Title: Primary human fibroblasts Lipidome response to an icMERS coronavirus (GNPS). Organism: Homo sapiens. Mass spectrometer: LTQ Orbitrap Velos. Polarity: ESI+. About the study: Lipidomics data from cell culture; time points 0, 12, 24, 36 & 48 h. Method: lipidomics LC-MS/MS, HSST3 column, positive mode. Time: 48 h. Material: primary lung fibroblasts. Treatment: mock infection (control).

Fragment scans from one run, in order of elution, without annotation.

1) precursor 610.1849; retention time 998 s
strong: 355.0699
medium: 415.0365, 299.0617, 285.0096, 281.0511, 239.0947, 221.0841, 149.0449
weak: 418.9954, 400.9846

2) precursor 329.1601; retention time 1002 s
strong: 311.1812, 273.0800, 269.1519, 187.0734
medium: 312.2047, 283.1438, 253.0551, 251.0580, 217.1115, 213.1414

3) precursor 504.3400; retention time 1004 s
strong: 103.0390
medium: 504.3345, 375.1911, 279.2227, 165.0908, 121.0647, 105.0431, 104.0423
weak: 278.2192, 166.0942

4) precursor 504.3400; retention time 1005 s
strong: 375.1929, 374.2343
medium: 487.3687, 486.3295, 373.2436
weak: 363.3243, 322.2803, 235.1076, 210.0717, 209.1118

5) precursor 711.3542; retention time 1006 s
strong: 702.8801, 694.6213, 693.6610, 653.4537, 651.5060
medium: 692.8734, 679.6216, 665.9587, 655.4161, 637.4973

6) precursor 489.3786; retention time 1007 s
strong: 377.2535
medium: 471.2540, 383.1480, 369.1836, 293.0811
weak: 472.3406, 335.2386, 265.0837, 233.0928, 229.0468

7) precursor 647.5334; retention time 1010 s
strong: 535.4995, 508.4735
medium: 629.5565, 600.6149, 548.0120, 547.2791
weak: 630.5638, 617.5898, 526.5482, 396.3686

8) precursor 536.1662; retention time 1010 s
strong: 299.0618, 281.0512
medium: 415.0365, 359.0286, 344.9763, 223.0635, 167.0555, 149.0449
weak: 341.0177, 221.0842

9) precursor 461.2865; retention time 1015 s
strong: 443.3508, 349.3645, 348.3196
medium: 444.2902, 405.3400, 403.3380, 401.3260, 387.2668, 323.3617, 321.2994

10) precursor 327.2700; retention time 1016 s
strong: 169.0755
medium: 309.2376, 214.1345
weak: 285.2484, 267.2145, 250.9215, 205.0734, 151.1036, 70.0522

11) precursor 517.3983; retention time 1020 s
strong: 517.3964, 431.3364
medium: 487.3989, 461.3344, 363.2741
weak: 444.3441, 390.2969, 388.2814, 364.2814

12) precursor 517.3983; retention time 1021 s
strong: 431.4196
medium: 499.4652, 487.4696, 461.4713, 364.3453
weak: 500.4343, 430.4809, 390.3582, 363.4297, 362.3398

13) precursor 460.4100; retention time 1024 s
strong: 443.3487
medium: 442.3547, 404.2804, 348.3040, 331.1750, 330.2341, 321.3241
weak: 403.2975, 349.3242, 329.3097

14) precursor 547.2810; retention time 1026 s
strong: 461.3828, 103.0390
medium: 435.3194, 393.3213, 349.2583, 292.2349, 165.0907, 133.0858, 121.0647
weak: 277.2164

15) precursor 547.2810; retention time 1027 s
strong: 530.4513, 529.4778, 461.4636
medium: 435.3980, 417.2834, 349.2869
weak: 528.5720, 418.2671

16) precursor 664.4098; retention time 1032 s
strong: 615.3624
medium: 608.5919, 271.1378, 156.9506
weak: 647.5418, 646.5468, 573.3593, 552.5605, 551.5056, 524.5721

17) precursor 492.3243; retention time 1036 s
strong: 380.3441, 379.3430
medium: 475.3635, 474.3742

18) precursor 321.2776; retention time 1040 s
strong: 303.2989, 209.1478
weak: 275.2298, 265.2802, 263.2785, 251.2672, 219.2287, 209.7948, 151.0921, 149.1369

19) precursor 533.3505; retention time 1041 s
strong: 516.4064, 515.4249, 392.3148
medium: 477.3347, 475.4251, 473.3921, 441.3598, 435.2769, 391.3386, 390.3993

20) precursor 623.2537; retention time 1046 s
strong: 567.1898
medium: 623.2520, 525.1797, 449.1485, 393.0860, 369.1823, 255.0778, 175.1116
weak: 581.2411, 313.1198

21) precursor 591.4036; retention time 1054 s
strong: 534.4346
medium: 583.9102, 575.4892, 574.4183, 533.4954
weak: 584.5397, 549.1774, 499.4240, 480.5135, 255.2252

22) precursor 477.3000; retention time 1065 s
strong: 102.1277
medium: 365.1781, 364.1752, 309.1142, 308.1121
weak: 149.0591, 123.1167, 123.0411, 122.0544, 109.1011

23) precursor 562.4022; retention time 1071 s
strong: 545.4146, 544.4580, 450.4539
medium: 553.9476, 543.6113, 527.5297, 504.4011, 475.4085, 449.4185
weak: 416.3753

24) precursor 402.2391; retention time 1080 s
strong: 384.3045, 318.1966
medium: 385.2452, 383.3683, 367.3034, 325.0923
weak: 366.3230, 365.3656, 346.2258, 339.2975

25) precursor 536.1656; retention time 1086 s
strong: 299.0615, 281.0508, 149.0447
medium: 415.0360, 359.0282, 344.9759, 221.0838, 184.0731, 167.0553
weak: 223.0632

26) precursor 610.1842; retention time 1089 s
strong: 355.0695
medium: 400.9844, 299.0615, 285.0094, 281.0509, 239.0945, 221.0839, 149.0448
weak: 418.9951, 415.0363

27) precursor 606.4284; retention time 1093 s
strong: 597.5912, 589.4805, 588.3326, 493.5204
medium: 551.2774, 494.5024, 492.5259, 281.3173, 267.3116, 265.3239

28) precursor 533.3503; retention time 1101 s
strong: 516.5845, 515.5819, 477.3384
medium: 514.6862, 508.0579, 475.4906, 457.3951, 444.9800, 392.7542, 370.7205

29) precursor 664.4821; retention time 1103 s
strong: 608.4885, 606.4894
medium: 647.5533, 646.6196, 607.4915, 605.6877, 552.5497
weak: 629.5619, 604.4162, 551.4702

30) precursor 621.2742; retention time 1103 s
strong: 621.2726, 565.2103
medium: 509.1479
weak: 433.1173, 377.0546

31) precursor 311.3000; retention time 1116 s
strong: 293.2551, 275.2625, 151.1212
medium: 233.2068, 191.1326, 179.1381, 165.1487, 137.0647, 123.0828, 109.1275

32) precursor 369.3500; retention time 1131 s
strong: 351.3374
medium: 352.3389, 333.3310, 327.1046, 323.2945, 313.1394, 309.3057, 281.2726, 197.1852
weak: 341.3009

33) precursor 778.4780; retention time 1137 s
strong: 729.4467, 271.0342, 156.9914
medium: 761.6218, 385.3577, 229.1305
weak: 760.4968, 728.0997, 687.5845, 457.4374

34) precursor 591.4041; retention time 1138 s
strong: 574.5063, 533.4182
medium: 573.5401, 531.4463, 479.4985, 478.5848
weak: 559.4970, 535.2421, 473.4478, 367.3221

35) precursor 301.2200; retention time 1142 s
strong: 301.2160, 217.1221
medium: 189.0909
weak: 188.0829, 149.0597, 140.1433

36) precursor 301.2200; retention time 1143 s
strong: 217.1309
medium: 283.2443, 189.1061
weak: 263.9163, 140.0832

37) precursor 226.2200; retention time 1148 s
strong: 208.1560, 167.1281, 166.1267
medium: 209.1489, 180.2233, 150.1600, 141.1274, 122.1054, 100.0786
weak: 192.2204

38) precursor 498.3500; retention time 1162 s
strong: 442.2190, 441.2159
medium: 185.0768, 184.0731
weak: 386.1553, 385.1534, 186.0774, 105.1102, 104.1070

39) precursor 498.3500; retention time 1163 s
strong: 480.4407
medium: 479.4424, 442.3141, 441.2908, 184.0863
weak: 478.4415, 186.0836, 185.0916, 104.1063

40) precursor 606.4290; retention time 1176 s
strong: 589.4350, 588.4739, 494.4273, 493.4987, 265.2488
medium: 597.8820, 594.9838, 551.2059, 492.4880, 184.1406

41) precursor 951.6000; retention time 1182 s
strong: 364.1750, 363.1714
medium: 421.2423, 420.2368, 419.2315, 365.1766, 308.1124, 307.1086
weak: 519.2558, 309.1162

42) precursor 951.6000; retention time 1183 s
strong: 477.3748, 476.3560, 475.3857
medium: 421.3521, 420.3359, 419.3201, 365.1757, 364.1664, 363.1958, 307.1957

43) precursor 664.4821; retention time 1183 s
strong: 496.2682, 184.0732
medium: 552.3285, 495.2647, 440.2052, 439.2043, 321.2405, 309.2770, 133.0858, 103.0390

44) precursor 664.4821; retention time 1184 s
strong: 608.5157, 606.5176
medium: 653.3565, 647.5925, 646.4482, 609.3876, 607.5592, 552.4948, 309.3453
weak: 629.5887

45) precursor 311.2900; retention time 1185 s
strong: 293.3046, 275.2996, 151.1090
medium: 255.2231, 233.2272, 191.1702, 179.1785, 165.1248, 137.0792, 123.1053

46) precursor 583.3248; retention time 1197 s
strong: 565.3542
medium: 341.2869
weak: 566.1250, 527.2404, 313.1384

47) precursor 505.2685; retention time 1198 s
strong: 136.0058
medium: 487.4334, 458.3135, 411.2837, 218.1007
weak: 449.3110, 447.4039, 446.3561, 445.3417, 162.1585

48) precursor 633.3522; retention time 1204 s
strong: 633.3509, 419.2306, 216.1228
medium: 383.2536, 136.0523, 123.1168
weak: 597.3733, 570.3509, 218.1303, 100.0757

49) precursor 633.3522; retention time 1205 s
strong: 597.4576
medium: 419.2635, 216.0974
weak: 615.3430, 598.1050, 567.4261, 383.2924

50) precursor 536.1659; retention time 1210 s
strong: 299.0615, 281.0508, 149.0447
medium: 415.0360, 359.0282, 344.9760, 221.0840, 167.0552
weak: 341.0174, 223.0633

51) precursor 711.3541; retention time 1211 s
strong: 653.2994
medium: 678.4087, 597.2368, 369.1822, 255.2318
weak: 443.2411, 283.2633, 256.2345, 184.0733, 140.1432

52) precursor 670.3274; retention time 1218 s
strong: 653.4011
medium: 652.6087, 638.4627, 636.4890, 621.5426, 611.5327, 593.4999
weak: 654.5060, 612.5974, 610.5797

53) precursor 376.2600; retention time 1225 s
strong: 358.3306
medium: 359.3068, 357.3890, 348.3986, 302.2634, 299.3103, 293.2150, 247.3057, 233.2524
weak: 341.2921

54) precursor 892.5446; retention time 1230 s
strong: 679.4877, 271.0226
medium: 875.7042, 843.4786, 544.4357, 499.3156, 457.3778, 384.9602, 229.0523
weak: 571.4382

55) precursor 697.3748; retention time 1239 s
strong: 639.3198, 611.3254
medium: 697.3653, 583.2571, 433.1520, 369.1822, 256.2347, 255.2314
weak: 184.0730, 103.0389

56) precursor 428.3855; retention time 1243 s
strong: 411.3875, 410.2797, 318.8972
medium: 393.3069, 383.3881, 365.3352, 341.1983, 285.2104, 270.2454, 269.2095

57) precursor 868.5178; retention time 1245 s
strong: 654.5186, 371.2730
medium: 821.6611, 736.5769, 581.4928, 571.4508, 499.4018, 453.3737, 298.2083, 216.1269

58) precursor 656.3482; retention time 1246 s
strong: 639.4578, 638.4536
medium: 607.5100, 600.4357, 597.4899, 581.3423, 515.4401, 463.4296
weak: 611.5297, 544.5334

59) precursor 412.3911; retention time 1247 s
strong: 395.3208, 394.3664, 348.3278
medium: 366.3049, 352.4130, 349.3285
weak: 377.3637, 367.2964, 290.1627, 269.1837

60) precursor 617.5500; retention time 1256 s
strong: 505.4749, 504.5028
medium: 503.4925, 478.4608, 477.4559
weak: 599.4847, 476.5775, 462.5074, 365.3568

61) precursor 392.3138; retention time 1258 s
strong: 374.3107, 262.1628
medium: 375.2782, 250.1781, 221.1265, 220.1594
weak: 347.3190, 276.1735, 261.1554, 222.1388

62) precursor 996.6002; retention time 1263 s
strong: 782.6058, 581.4893
medium: 864.6809, 499.3806, 298.2027, 216.0970
weak: 699.5703, 367.2996

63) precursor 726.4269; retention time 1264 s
strong: 639.3691
medium: 709.5558, 708.6427, 667.4580, 666.4291
weak: 717.4279, 691.4929, 668.5035, 627.6503, 611.3301

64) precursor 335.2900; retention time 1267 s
strong: 317.2949
medium: 299.2820
weak: 318.2419, 289.2656, 279.2115, 265.2206, 251.2126, 179.2058, 123.0819, 95.1000

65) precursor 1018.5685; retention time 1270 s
strong: 777.5887
medium: 1001.8944, 1000.8604, 1000.0355, 986.8608, 906.9337, 864.6726, 833.6785, 740.6165, 493.2984

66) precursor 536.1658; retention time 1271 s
strong: 299.0615, 281.0509, 149.0447
medium: 415.0361, 359.0279, 344.9758, 167.0553, 116.1069
weak: 223.0632, 221.0837

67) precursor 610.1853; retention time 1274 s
strong: 355.0695
medium: 526.3633, 400.9843, 299.0615, 285.0094, 281.0509, 239.0945, 221.0840, 149.0447
weak: 415.0362

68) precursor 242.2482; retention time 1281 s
strong: 225.2697, 207.1678
medium: 189.2297
weak: 197.2297, 179.1942, 158.1448, 153.1473, 127.1660, 116.1034, 102.1217

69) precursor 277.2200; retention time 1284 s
strong: 259.1947, 203.1178
medium: 165.0705, 149.1148, 135.0570
weak: 193.1365, 151.0647, 146.0793, 137.0809, 111.0774

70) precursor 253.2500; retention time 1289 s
strong: 235.1768
medium: 217.2054, 197.1636, 137.0880, 123.1433, 111.1068, 109.0678, 95.0420
weak: 207.1815, 179.1483

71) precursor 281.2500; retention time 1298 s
strong: 263.2365
medium: 264.2173, 246.2006, 245.2139, 235.2048, 207.1845, 197.0809, 165.1347
weak: 151.1060, 137.0981

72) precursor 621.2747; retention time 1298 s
strong: 621.2727, 565.2103
medium: 509.1480, 433.1171
weak: 377.0549

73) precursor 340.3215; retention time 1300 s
strong: 340.3173, 323.2929, 322.2975, 312.3466, 298.3263
medium: 305.2618
weak: 308.2420, 304.2822, 280.2870, 228.2280

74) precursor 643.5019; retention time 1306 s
strong: 531.4582
medium: 557.5288, 445.3818
weak: 634.8641, 501.4633, 489.4629, 475.4006, 378.3138, 309.3239

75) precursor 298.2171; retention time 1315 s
strong: 280.2378
medium: 281.2740, 267.2116, 263.1839, 253.2309
weak: 262.2965, 240.1674, 192.1492, 183.2375, 98.1317

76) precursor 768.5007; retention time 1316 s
strong: 721.5862, 571.3649, 481.3967, 453.3183
medium: 751.5957, 750.5828, 599.4928, 567.4072, 399.3220, 371.2251

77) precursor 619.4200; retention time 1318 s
strong: 611.0635, 309.2798
weak: 601.4701, 581.4321, 507.5481, 310.2453

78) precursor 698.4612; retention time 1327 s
strong: 184.0731
medium: 515.3699, 225.0428, 221.0837
weak: 299.0611, 277.2141, 239.0939, 227.1993, 149.0447, 133.0855

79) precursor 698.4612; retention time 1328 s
strong: 664.5496, 649.5374
medium: 666.5071, 648.5413
weak: 681.4937, 680.6296, 665.5195, 640.5136, 639.5027, 621.6045

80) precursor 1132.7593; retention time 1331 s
strong: 309.2781
medium: 227.1998, 199.1686, 171.1376
weak: 133.0856, 111.0437, 99.0441

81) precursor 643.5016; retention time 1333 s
strong: 628.6168, 533.4600
medium: 627.5886, 555.5504, 532.4747, 490.4902, 475.4946
weak: 609.5808, 491.4765, 489.5293

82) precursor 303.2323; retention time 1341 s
strong: 201.0997
medium: 285.2581, 219.0812
weak: 284.3174

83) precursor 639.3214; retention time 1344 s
strong: 611.3963
medium: 583.3320, 369.2283
weak: 621.3580, 433.1994

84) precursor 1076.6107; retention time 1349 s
strong: 1059.9053, 1059.2748
medium: 1058.1859, 1040.7512, 1032.8667, 1013.8317, 991.5731, 973.6428, 877.6947, 821.7673

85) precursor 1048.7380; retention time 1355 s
strong: 1031.8743
medium: 309.2341
weak: 1030.8628, 723.5104, 441.3367, 397.3754, 353.2910, 335.2830

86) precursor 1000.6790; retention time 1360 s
strong: 983.7869
medium: 983.1528, 309.2710
weak: 675.4409

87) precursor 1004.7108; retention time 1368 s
strong: 987.7648
medium: 309.2816
weak: 679.5236, 441.3173, 353.2869, 335.3172

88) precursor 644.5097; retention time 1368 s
strong: 644.5084, 532.3840
medium: 490.3857
weak: 558.4438, 489.3783, 446.3187, 445.3155, 378.2607, 377.2535, 140.1069

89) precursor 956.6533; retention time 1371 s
strong: 939.7466
medium: 939.1101, 309.2873

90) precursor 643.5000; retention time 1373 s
strong: 557.5214, 531.4283
medium: 613.5293, 587.4661, 490.4429, 475.3561, 445.3329, 378.2932
weak: 625.5311, 501.4242

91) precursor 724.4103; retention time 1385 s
strong: 706.6467, 690.6422, 675.5331
medium: 707.6243, 692.5315, 691.8796, 674.5477, 647.5695
weak: 705.7224, 689.5250

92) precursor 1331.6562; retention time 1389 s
strong: 1275.1179, 1273.6760, 1214.4210, 1012.6774, 792.4679
medium: 1287.4219, 1239.8563, 1218.1138, 1100.8931, 1071.7885

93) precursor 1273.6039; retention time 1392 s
strong: 637.3759
medium: 581.2981, 525.2263

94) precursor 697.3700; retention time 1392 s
strong: 581.2407, 525.1792
medium: 469.1189, 393.0847, 337.0229
weak: 659.2816, 637.3086, 526.1765, 184.0726, 147.1164

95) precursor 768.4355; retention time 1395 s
strong: 751.6779, 750.4984
medium: 736.7767, 732.6638, 709.4769, 708.6000, 659.4380, 650.4442, 627.7064, 468.8091

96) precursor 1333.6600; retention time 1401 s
strong: 1315.9398, 1275.8259, 1161.6534, 1149.8972, 1108.8965, 1015.6337, 907.8635, 695.3105, 519.3137
medium: 819.2145

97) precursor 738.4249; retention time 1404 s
strong: 721.5851, 720.5375, 637.4686
medium: 719.6938, 693.5842, 689.6040, 640.8944, 289.2012, 284.2347, 283.2898

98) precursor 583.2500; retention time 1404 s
strong: 583.2492, 526.1838
medium: 527.1865, 525.1798, 470.1211, 395.0920, 394.0898, 393.0865, 338.0274, 337.0239

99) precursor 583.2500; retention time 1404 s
strong: 526.4322
medium: 527.1306, 525.7863
weak: 470.4723

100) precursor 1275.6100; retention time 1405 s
strong: 639.3895, 638.4072, 637.4062
medium: 583.2991, 582.3036, 581.2667, 526.2987
weak: 527.3561, 525.2065, 469.4077
